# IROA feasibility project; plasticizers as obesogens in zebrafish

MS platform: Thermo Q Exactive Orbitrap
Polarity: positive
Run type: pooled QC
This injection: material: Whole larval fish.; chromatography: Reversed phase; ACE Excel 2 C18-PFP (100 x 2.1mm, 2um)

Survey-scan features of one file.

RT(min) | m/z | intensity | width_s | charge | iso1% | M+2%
11.34 | 198.149 | 2.2e5 | 2 | 1 | 11 | -
11.34 | 180.138 | 1.7e5 | 2 | 1 | 11 | -
11.35 | 443.264 | 6.5e5 | 2 | 1 | 26 | 5
11.35 | 461.273 | 3.3e5 | 2 | 1 | 26 | 7
11.35 | 250.114 | 2.6e5 | 2 | 2 | 30 | -
11.36 | 250.177 | 9.3e5 | 11 | 1 | 14 | -
11.36 | 271.190 | 3.5e5 | 2 | 1 | 16 | -
11.36 | 289.201 | 1.6e5 | 2 | 1 | 19 | -
11.37 | 158.154 | 6.4e5 | 2 | 1 | 9 | -
11.39 | 389.215 | 7.3e5 | 3 | 1 | 20 | -
11.39 | 214.085 | 1.8e5 | 3 | 2 | 23 | -
11.40 | 215.163 | 1.3e5 | 3 | 1 | 13 | -
11.41 | 229.143 | 4.4e5 | 3 | 1 | 15 | -
11.41 | 201.112 | 2.5e5 | 3 | 1 | 10 | -
11.41 | 371.206 | 1.8e5 | 3 | 1 | 20 | -
11.41 | 228.195 | 1.3e6 | 14 | 1 | 14 | 2
11.41 | 411.196 | 8.8e5 | 1 | 1 | 21 | 4
11.41 | 406.243 | 6.8e5 | 3 | 1 | 22 | 4
11.41 | 225.195 | 2.8e5 | 2 | 1 | 14 | -
11.42 | 123.033 | 1.6e5 | 3 | - | - | -
11.42 | 79.018 | 4.5e5 | 2 | - | - | -
11.42 | 271.189 | 2.6e5 | 2 | 1 | 17 | -
11.42 | 181.122 | 2.4e5 | 3 | - | - | -
11.42 | 223.096 | 2.4e5 | 2 | - | - | -
11.42 | 144.563 | 2.1e5 | 3 | - | - | -
11.42 | 311.181 | 2.1e5 | 2 | 1 | 20 | -
11.42 | 351.178 | 1.7e5 | 3 | - | - | -
11.42 | 141.044 | 1.4e5 | 3 | - | - | -
11.42 | 575.235 | 6.9e5 | 2 | 1 | 36 | 7
11.42 | 149.023 | 3.7e5 | 2 | 1 | 12 | -
11.42 | 346.222 | 2.8e5 | 2 | 1 | 16 | -
11.42 | 152.552 | 2.5e5 | 3 | 2 | 15 | -
11.42 | 597.215 | 2.0e5 | 2 | 1 | 44 | -
11.42 | 329.195 | 1.5e5 | 3 | 1 | 24 | -
11.43 | 149.059 | 8.0e5 | 2 | 1 | 8 | -
11.43 | 207.054 | 6.5e5 | 2 | 2 | 21 | -
11.43 | 103.054 | 6.5e5 | 2 | 1 | 12 | -
11.43 | 131.049 | 5.6e5 | 2 | 1 | 9 | -
11.43 | 229.049 | 5.3e5 | 2 | 2 | 22 | -
11.43 | 310.102 | 4.5e5 | 2 | 1 | 15 | -
11.43 | 232.058 | 1.8e5 | 2 | - | - | -
11.43 | 289.049 | 1.7e5 | 3 | - | - | -
11.43 | 148.076 | 1.4e5 | 2 | - | - | -
11.43 | 145.530 | 3.3e5 | 3 | - | - | -
11.43 | 185.060 | 2.3e5 | 2 | 2 | 24 | -
11.43 | 77.038 | 2.1e5 | 2 | - | - | -
11.43 | 192.065 | 1.8e5 | 3 | - | - | -
11.43 | 91.054 | 1.8e5 | 2 | - | - | -
11.43 | 333.582 | 1.6e5 | 2 | 2 | 41 | -
11.43 | 345.112 | 1.5e5 | 3 | 1 | 11 | -
11.43 | 569.218 | 1.5e5 | 2 | - | - | -
11.43 | 143.547 | 1.0e6 | 3 | - | - | -
11.43 | 146.059 | 4.3e5 | 4 | 1 | 11 | -
11.43 | 132.039 | 3.7e5 | 3 | - | - | -
11.43 | 107.049 | 2.4e5 | 2 | 1 | 6 | -
11.43 | 190.086 | 1.8e5 | 3 | - | - | -
11.44 | 118.065 | 1.9e5 | 4 | - | - | -
11.44 | 144.048 | 1.5e5 | 2 | - | - | -
11.44 | 74.060 | 6.0e5 | 199 | - | - | -
11.44 | 84.064 | 3.2e5 | 5 | - | - | -
11.44 | 614.245 | 2.2e5 | 1 | 1 | 34 | -
11.45 | 226.559 | 1.7e5 | 2 | 2 | 25 | -
11.45 | 248.555 | 1.4e5 | 2 | - | - | -
11.45 | 231.076 | 7.9e5 | 2 | 1 | 13 | -
11.45 | 132.081 | 1.9e5 | 2 | 1 | 10 | -
11.45 | 343.106 | 1.8e5 | 2 | 1 | 17 | -
11.45 | 187.087 | 1.6e5 | 2 | - | - | -
11.46 | 159.091 | 1.2e6 | 2 | 1 | 10 | -
11.46 | 130.065 | 5.7e5 | 2 | 1 | 11 | -
11.46 | 450.319 | 5.5e5 | 2 | 1 | 32 | 5
11.46 | 432.310 | 2.2e5 | 2 | 1 | 29 | -
11.46 | 142.539 | 1.8e5 | 3 | - | - | -
11.46 | 631.275 | 1.6e5 | 1 | 1 | 38 | -
11.46 | 151.544 | 4.2e5 | 2 | 2 | 17 | -
11.46 | 173.539 | 3.9e5 | 2 | 2 | 12 | -
11.46 | 350.206 | 2.9e5 | 2 | 1 | 21 | -
11.46 | 111.541 | 2.8e5 | 6 | - | - | -
11.46 | 336.192 | 2.0e5 | 2 | 1 | 29 | -
11.47 | 164.534 | 1.1e6 | 2 | 2 | 14 | -
11.47 | 314.232 | 6.3e5 | 2 | 1 | 19 | -
11.47 | 163.052 | 5.3e5 | 2 | 2 | 15 | -
11.47 | 185.047 | 5.2e5 | 2 | 2 | 18 | -
11.47 | 328.061 | 1.7e5 | 2 | 1 | 17 | -
11.47 | 357.277 | 1.6e5 | 2 | 1 | 28 | -
11.47 | 79.018 | 4.1e5 | 6 | - | - | -
11.47 | 365.192 | 1.4e5 | 2 | 1 | 22 | -
11.49 | 424.327 | 1.5e5 | 5 | 1 | 23 | -
11.50 | 227.164 | 1.2e6 | 2 | 1 | 13 | 2
11.50 | 141.091 | 1.9e5 | 3 | 1 | 9 | -
11.50 | 105.091 | 1.5e5 | 2 | - | - | -
11.51 | 301.074 | 4.0e5 | 2 | 1 | 18 | -
11.51 | 245.174 | 4.6e5 | 3 | 1 | 15 | -
11.54 | 275.184 | 6.4e5 | 2 | 1 | 15 | -
11.54 | 214.085 | 5.6e5 | 3 | 2 | 23 | -
11.54 | 201.112 | 1.8e5 | 2 | 1 | 10 | -
11.54 | 234.598 | 8.0e5 | 2 | 2 | 25 | -
11.54 | 371.206 | 5.4e5 | 2 | 1 | 23 | 3
11.54 | 223.090 | 1.9e5 | 2 | 2 | 23 | -
11.54 | 151.075 | 1.8e5 | 4 | 1 | 10 | -
11.54 | 427.163 | 1.4e5 | 3 | 1 | 19 | -
11.58 | 143.997 | 2.2e5 | 69 | - | - | -
11.58 | 376.201 | 2.5e5 | 3 | 1 | 25 | -
11.58 | 217.086 | 2.2e5 | 2 | 1 | 16 | -
11.62 | 70.013 | 4.5e5 | 56 | - | - | -
11.62 | 182.118 | 3.6e5 | 2 | 1 | 10 | -
11.63 | 137.132 | 1.5e5 | 3 | 1 | 11 | -
11.64 | 145.122 | 5.4e5 | 2 | 1 | 9 | 3
11.64 | 289.236 | 5.2e5 | 2 | 1 | 19 | -
11.64 | 73.065 | 3.6e5 | 2 | 1 | 6 | -
11.65 | 295.227 | 3.8e5 | 3 | 1 | 20 | -
11.65 | 207.137 | 2.4e5 | 2 | 1 | 13 | -
11.66 | 239.164 | 2.4e5 | 2 | 1 | 15 | -
11.66 | 205.615 | 1.9e5 | 4 | 2 | 33 | -
11.66 | 331.248 | 1.2e6 | 4 | - | - | -
11.66 | 257.174 | 8.1e5 | 3 | 1 | 15 | 2
11.66 | 353.228 | 3.5e5 | 4 | 1 | 20 | -
11.66 | 279.156 | 2.8e5 | 3 | 1 | 16 | -
11.66 | 313.236 | 2.7e5 | 4 | 1 | 22 | -
11.66 | 266.174 | 2.3e5 | 2 | 1 | 16 | -
11.66 | 255.158 | 1.4e5 | 4 | 1 | 17 | -
11.67 | 332.251 | 2.5e5 | 4 | 1 | 14 | -
11.67 | 328.247 | 1.9e5 | 4 | 1 | 21 | -
11.68 | 229.143 | 5.0e5 | 3 | 1 | 12 | -
11.68 | 211.133 | 3.4e5 | 3 | 1 | 14 | -
11.68 | 348.201 | 2.5e5 | 2 | 1 | 22 | -
11.68 | 271.242 | 2.0e5 | 2 | 1 | 21 | -
11.68 | 353.156 | 1.4e5 | 2 | 1 | 16 | -
11.69 | 225.148 | 1.7e5 | 3 | 1 | 14 | -
11.69 | 303.179 | 2.8e5 | 2 | 1 | 16 | -
11.70 | 122.547 | 1.0e6 | 75 | - | - | -
11.70 | 331.211 | 2.0e5 | 3 | 1 | 18 | -
11.74 | 215.127 | 2.5e5 | 4 | 1 | 11 | -
11.74 | 155.106 | 1.4e5 | 4 | 1 | 13 | -
11.75 | 191.599 | 2.5e5 | 2 | 2 | 18 | -
11.75 | 212.111 | 2.0e5 | 2 | 2 | 24 | -
11.76 | 79.018 | 2.8e5 | 6 | - | - | -
11.77 | 140.068 | 1.2e6 | 22 | 1 | 5 | -
11.77 | 385.222 | 7.7e5 | 2 | 1 | 24 | 4
11.77 | 221.094 | 6.2e5 | 2 | 2 | 26 | -
11.77 | 257.174 | 5.6e5 | 2 | 1 | 15 | -
11.77 | 241.607 | 4.0e5 | 2 | 2 | 25 | -
11.77 | 275.184 | 1.7e5 | 2 | 1 | 18 | -
11.77 | 199.169 | 1.6e5 | 3 | 1 | 14 | -
11.80 | 316.247 | 1.2e6 | 3 | 1 | 19 | 2
11.81 | 309.130 | 7.0e5 | 2 | 1 | 15 | -
11.81 | 304.175 | 4.5e5 | 3 | 1 | 17 | 3
11.81 | 113.060 | 4.1e5 | 2 | 1 | 5 | -
11.81 | 92.522 | 1.6e5 | 37 | - | - | -
11.82 | 585.271 | 3.4e5 | 3 | 1 | 36 | 7
11.87 | 285.205 | 1.4e5 | 3 | 1 | 16 | -
11.87 | 317.149 | 2.6e5 | 3 | 1 | 19 | 4
11.88 | 360.238 | 2.7e5 | 2 | 1 | 21 | -
11.88 | 343.211 | 2.5e5 | 3 | 1 | 19 | -
11.88 | 365.192 | 1.7e5 | 3 | 1 | 21 | -
11.90 | 214.090 | 6.2e5 | 3 | 1 | 10 | 4
11.92 | 121.101 | 3.5e5 | 2 | 1 | 11 | -
11.92 | 231.158 | 2.3e5 | 2 | 1 | 14 | -
11.92 | 482.370 | 1.9e5 | 5 | - | - | -
11.93 | 167.107 | 3.3e5 | 2 | 1 | 11 | -
11.93 | 171.138 | 1.3e5 | 4 | 1 | 14 | -
11.98 | 157.122 | 2.1e5 | 4 | 1 | 10 | -
11.99 | 139.111 | 1.6e5 | 4 | 1 | 10 | -
12.00 | 383.240 | 1.8e5 | 3 | 1 | 21 | -
12.01 | 79.018 | 2.2e5 | 5 | - | - | -
12.02 | 436.233 | 1.5e5 | 2 | 1 | 25 | -
12.05 | 317.231 | 2.2e5 | 2 | 1 | 19 | -
12.05 | 129.127 | 1.5e5 | 2 | 1 | 10 | -
12.05 | 189.112 | 3.2e5 | 3 | 1 | 10 | -
12.05 | 171.101 | 3.1e5 | 3 | 1 | 11 | -
12.05 | 339.214 | 2.3e5 | 2 | 1 | 17 | -
12.06 | 257.174 | 2.6e5 | 2 | 1 | 15 | -
12.06 | 121.101 | 1.8e5 | 2 | 1 | 11 | -
12.06 | 167.107 | 1.7e5 | 2 | 1 | 12 | -
12.07 | 172.169 | 1.5e5 | 3 | 1 | 12 | -
12.07 | 399.237 | 9.2e5 | 3 | 1 | 23 | 4
12.07 | 248.614 | 3.7e5 | 3 | 2 | 26 | -
12.07 | 79.018 | 2.3e5 | 7 | - | - | -
12.08 | 228.100 | 7.3e5 | 3 | 2 | 22 | -
12.11 | 176.054 | 3.1e5 | 2 | 2 | 20 | -
12.12 | 185.096 | 1.0e6 | 2 | 1 | 15 | -
12.12 | 156.042 | 2.2e5 | 44 | 1 | 6 | 8
12.12 | 277.178 | 7.2e5 | 2 | 1 | 17 | -
12.12 | 262.143 | 2.7e5 | 2 | 1 | 18 | -
12.12 | 203.107 | 2.0e5 | 3 | 1 | 17 | -
12.15 | 352.041 | 4.6e5 | 2 | 1 | 16 | 10
12.16 | 241.180 | 1.4e6 | 3 | 1 | 15 | 1
12.16 | 251.128 | 8.0e5 | 3 | 1 | 15 | -
12.16 | 259.189 | 4.2e5 | 3 | 1 | 17 | -
12.16 | 105.091 | 2.7e5 | 3 | 1 | 5 | -
12.16 | 155.106 | 1.9e5 | 3 | 1 | 10 | -
12.16 | 87.081 | 1.5e5 | 3 | - | - | -
12.16 | 269.138 | 2.0e5 | 3 | 1 | 15 | -
12.17 | 362.254 | 1.5e5 | 2 | 1 | 20 | -
12.17 | 299.185 | 1.1e6 | 2 | 1 | 16 | 2
12.17 | 257.174 | 9.3e5 | 2 | 1 | 14 | -
12.17 | 129.091 | 8.2e5 | 2 | 1 | 7 | -
12.17 | 198.588 | 3.7e5 | 2 | 2 | 19 | -
12.18 | 311.185 | 1.4e6 | 2 | 1 | 17 | 3
12.18 | 333.166 | 1.7e5 | 3 | 1 | 21 | -
12.18 | 271.189 | 1.3e5 | 3 | 1 | 16 | -
